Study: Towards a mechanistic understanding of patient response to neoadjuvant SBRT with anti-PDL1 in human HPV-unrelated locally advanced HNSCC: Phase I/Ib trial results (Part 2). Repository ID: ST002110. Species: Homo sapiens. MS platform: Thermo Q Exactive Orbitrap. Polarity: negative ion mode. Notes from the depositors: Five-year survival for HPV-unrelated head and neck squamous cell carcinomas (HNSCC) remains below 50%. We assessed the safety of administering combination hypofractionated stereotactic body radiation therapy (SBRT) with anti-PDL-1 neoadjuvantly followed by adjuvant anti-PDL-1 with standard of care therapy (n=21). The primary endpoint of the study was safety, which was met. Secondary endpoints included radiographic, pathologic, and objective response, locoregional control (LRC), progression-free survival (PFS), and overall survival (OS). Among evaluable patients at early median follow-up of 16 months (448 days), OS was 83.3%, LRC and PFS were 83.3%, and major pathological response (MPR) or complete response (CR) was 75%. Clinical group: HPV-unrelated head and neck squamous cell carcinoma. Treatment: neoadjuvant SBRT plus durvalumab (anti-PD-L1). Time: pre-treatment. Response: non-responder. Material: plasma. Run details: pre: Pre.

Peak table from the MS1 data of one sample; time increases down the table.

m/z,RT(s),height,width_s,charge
353.995,34,1.9e5,3,-
130.031,34,1.6e5,2,-
214.002,34,1.1e5,3,-
94.039,34,1.6e5,3,-
172.008,34,1.5e5,3,-
185.971,34,1.4e5,3,-
231.062,34,1.2e5,3,-
625.113,34,1.2e5,3,-
246.085,34,1.1e5,4,-
328.023,34,1.0e5,3,-
87.030,34,1.0e5,2,-
348.104,34,8.1e4,3,-
955.151,34,7.7e4,3,-
307.078,34,7.3e4,2,-
77.296,34,6.9e4,3,-
564.118,34,6.1e4,2,-
129.066,35,1.3e5,3,-
290.670,35,1.2e5,3,-
185.000,35,1.2e5,3,-
337.020,35,1.1e5,3,-
216.990,35,9.4e4,3,-
227.982,35,9.3e4,3,-
855.203,35,8.8e4,3,-
116.536,35,8.3e4,3,-
125.985,35,6.9e4,4,-
140.001,35,6.7e4,2,-
98.963,35,1.8e5,3,-
321.041,35,1.8e5,2,-
244.001,35,1.4e5,2,-
211.987,35,1.4e5,3,-
332.027,35,1.3e5,3,-
101.548,35,1.2e5,2,-
239.016,35,1.2e5,1,-
316.022,35,1.1e5,3,-
211.003,35,1.1e5,2,-
345.025,35,1.1e5,3,-
897.232,35,9.9e4,2,-
183.991,35,9.1e4,3,-
243.062,35,8.5e4,3,-
957.151,35,8.5e4,2,-
